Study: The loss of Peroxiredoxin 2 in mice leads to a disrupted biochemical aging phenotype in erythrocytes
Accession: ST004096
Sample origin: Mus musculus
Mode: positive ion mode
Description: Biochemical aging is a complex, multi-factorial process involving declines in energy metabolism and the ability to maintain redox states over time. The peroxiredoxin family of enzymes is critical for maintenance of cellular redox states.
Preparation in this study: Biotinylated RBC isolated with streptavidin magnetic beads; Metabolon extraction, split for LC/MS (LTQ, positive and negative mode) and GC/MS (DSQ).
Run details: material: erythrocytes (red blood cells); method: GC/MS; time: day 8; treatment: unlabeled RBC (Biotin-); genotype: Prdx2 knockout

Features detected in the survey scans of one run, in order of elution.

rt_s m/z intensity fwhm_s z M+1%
310 71.8 9.0e4 2 - -
310 126.0 8.4e4 1 - -
310 54.3 8.4e4 1 - -
310 205.2 7.3e4 1 - -
310 57.1 2.1e5 2 - -
310 97.2 1.8e5 2 - -
310 58.1 1.4e5 4 - -
310 98.0 1.3e5 1 - -
310 194.2 1.3e5 1 - -
310 96.2 1.0e5 2 - -
310 85.1 1.0e5 2 - -
310 71.0 8.3e4 1 - -
310 99.1 7.8e4 2 - -
311 97.0 1.0e5 2 - -
311 93.2 7.2e4 1 - -
313 192.1 3.2e5 1 - -
313 242.2 2.2e5 1 1 25
313 100.1 1.8e5 1 - -
313 193.2 8.8e4 6 - -
313 242.0 1.9e5 1 1 29
314 206.6 1.5e5 1 - -
315 98.2 1.2e5 1 - -
315 149.2 1.0e5 4 - -
315 117.1 8.0e4 2 - -
317 179.2 9.8e4 1 - -
317 151.2 9.5e4 1 1 11
317 205.2 7.9e4 1 - -
318 191.8 9.4e4 2 - -
318 193.2 7.8e4 5 - -
318 196.2 3.1e5 1 1 17
318 100.0 2.2e5 1 - -
318 69.0 2.0e5 5 - -
318 187.9 1.6e5 3 - -
318 120.1 1.2e5 5 - -
318 82.2 9.6e4 2 - -
318 181.2 8.6e4 1 - -
318 198.2 1.2e5 1 - -
319 281.1 2.8e5 2 - -
319 282.2 1.0e5 1 - -
319 170.2 8.1e4 2 - -
319 195.2 7.0e4 2 - -
319 133.2 1.3e5 2 1 13
319 145.2 7.6e4 3 - -
319 51.1 1.6e5 1 - -
319 119.0 1.4e5 2 - -
319 89.1 1.4e5 1 - -
319 79.1 1.0e5 2 - -
319 116.2 7.4e4 2 - -
319 105.1 3.2e5 1 - -
319 90.0 3.2e5 1 - -
319 78.1 1.9e5 2 - -
319 56.1 1.8e5 2 - -
319 59.1 1.6e5 2 - -
319 68.1 1.3e5 3 - -
319 118.7 1.2e5 3 - -
319 57.2 1.1e5 2 - -
319 103.1 1.0e5 1 - -
319 66.0 1.0e5 3 - -
319 63.0 1.0e5 1 - -
319 64.0 9.5e4 1 - -
319 199.1 9.4e4 2 1 21
319 121.1 9.2e4 1 - -
319 104.0 9.2e4 1 - -
319 52.1 8.8e4 2 - -
319 213.2 7.1e4 1 - -
320 70.1 2.9e5 2 - -
320 55.1 1.3e5 2 - -
320 83.3 7.3e4 2 - -
320 96.1 7.8e4 2 - -
320 76.0 1.3e5 3 - -
321 116.2 8.0e4 1 - -
322 206.6 1.1e5 3 - -
322 202.3 7.3e4 1 - -
323 188.1 2.5e5 1 - -
323 144.2 2.2e5 1 - -
323 145.2 8.6e4 2 - -
323 241.1 3.3e5 1 - -
323 242.1 1.2e5 1 - -
324 155.1 1.0e5 1 - -
324 243.2 9.9e4 1 - -
324 211.0 9.4e4 2 1 20
324 195.1 1.1e5 1 - -
325 267.0 7.3e4 1 - -
325 219.9 1.9e5 2 - -
325 158.3 1.4e5 1 - -
325 261.0 1.3e5 1 - -
325 340.2 1.1e5 1 - -
325 101.0 8.2e4 1 - -
325 191.1 2.8e5 1 - -
325 252.1 2.6e5 1 1 22
325 100.0 2.5e5 1 - -
325 232.1 2.4e5 1 - -
325 189.1 2.3e5 1 - -
325 249.1 2.3e5 1 - -
325 146.1 2.0e5 1 - -
325 159.2 1.9e5 1 - -
325 131.1 1.9e5 1 - -
325 116.1 1.9e5 1 - -
325 171.2 1.8e5 1 - -
325 220.6 1.7e5 2 - -
325 130.1 1.7e5 1 - -
325 193.1 1.6e5 1 - -
325 59.2 1.6e5 1 - -
325 245.3 1.5e5 1 - -
325 335.2 1.5e5 1 - -
325 155.1 1.5e5 1 - -
325 190.2 1.5e5 1 - -
325 150.0 1.4e5 2 - -
325 218.9 1.3e5 1 - -
325 246.3 1.2e5 1 - -
325 144.0 1.1e5 1 - -
325 117.0 1.1e5 1 - -
325 145.3 1.1e5 1 - -
325 115.1 1.0e5 1 - -
325 205.9 1.0e5 2 - -
325 119.2 1.0e5 1 - -
325 102.0 9.6e4 1 - -
325 154.4 9.5e4 2 - -
325 173.2 8.8e4 1 - -
325 98.5 8.2e4 1 - -
325 231.6 8.1e4 1 - -
325 276.3 7.4e4 1 - -
325 103.1 7.3e4 1 - -
325 234.2 7.2e4 1 - -
326 205.1 2.9e5 1 - -
326 133.0 2.7e5 1 1 18
326 168.1 2.5e5 1 1 12
326 174.1 1.2e5 1 - -
326 132.2 9.4e4 1 - -
326 233.1 9.4e4 1 - -
326 170.9 9.2e4 1 - -
326 295.1 9.1e4 1 - -
326 187.3 7.7e4 2 - -
326 267.2 7.0e4 4 - -
327 70.1 2.2e5 3 - -
327 126.4 2.8e5 2 - -
327 71.1 2.9e5 3 - -
327 84.1 1.9e5 2 - -
327 99.2 1.6e5 2 - -
327 56.1 2.7e5 3 - -
327 111.9 1.1e5 1 - -
327 125.2 8.5e4 2 - -
328 58.2 3.1e5 2 - -
328 87.1 9.5e4 1 - -
328 281.3 8.8e4 1 - -
329 206.3 9.4e4 2 - -
329 281.0 2.2e5 2 1 29
329 198.1 1.4e5 5 - -
329 283.1 9.1e4 1 1 14
329 188.2 1.6e5 1 - -
329 133.1 9.2e4 4 - -
329 211.2 8.5e4 1 1 12
330 146.3 8.2e4 2 - -
330 78.1 7.6e4 2 - -
330 130.9 7.4e4 1 - -
331 144.2 9.3e4 1 - -
332 85.2 7.8e4 4 - -
332 114.1 8.6e4 1 - -
332 84.1 1.1e5 1 - -
332 56.1 9.6e4 2 - -
332 145.6 8.4e4 2 - -
332 189.3 7.8e4 1 - -
333 283.2 7.6e4 2 - -
333 392.1 3.1e5 1 - -
333 69.4 9.5e4 2 - -
333 394.2 8.6e4 1 - -
333 170.2 7.5e4 2 - -
333 125.9 7.2e4 1 - -
334 219.1 1.6e5 2 - -
334 391.4 9.6e4 1 - -
334 336.1 4.0e5 1 1 31
334 252.0 3.1e5 1 1 28
334 189.1 3.1e5 1 - -
334 191.1 3.1e5 2 - -
334 250.2 1.6e5 1 - -
334 190.1 1.3e5 2 - -
334 216.2 1.3e5 1 - -
334 340.1 1.0e5 1 1 30
334 211.0 1.0e5 1 - -
334 116.9 9.1e4 2 - -
334 169.2 8.9e4 1 - -
334 115.0 8.5e4 2 - -
334 145.1 8.0e4 2 - -
334 55.2 7.8e4 2 - -
334 217.6 7.4e4 1 - -
334 251.2 7.2e4 1 - -
334 100.1 4.0e5 1 1 15
334 133.0 3.7e5 1 1 9
334 219.9 3.7e5 2 - -
334 168.1 3.6e5 1 - -
334 188.1 2.8e5 1 - -
334 232.1 2.4e5 1 1 15
334 206.2 2.3e5 2 - -
334 59.1 2.1e5 1 - -
334 193.1 1.9e5 2 1 17
334 71.1 1.9e5 2 - -
334 246.8 1.7e5 2 - -
334 174.1 1.6e5 1 - -
334 190.5 1.6e5 2 - -
334 151.2 1.6e5 1 1 13
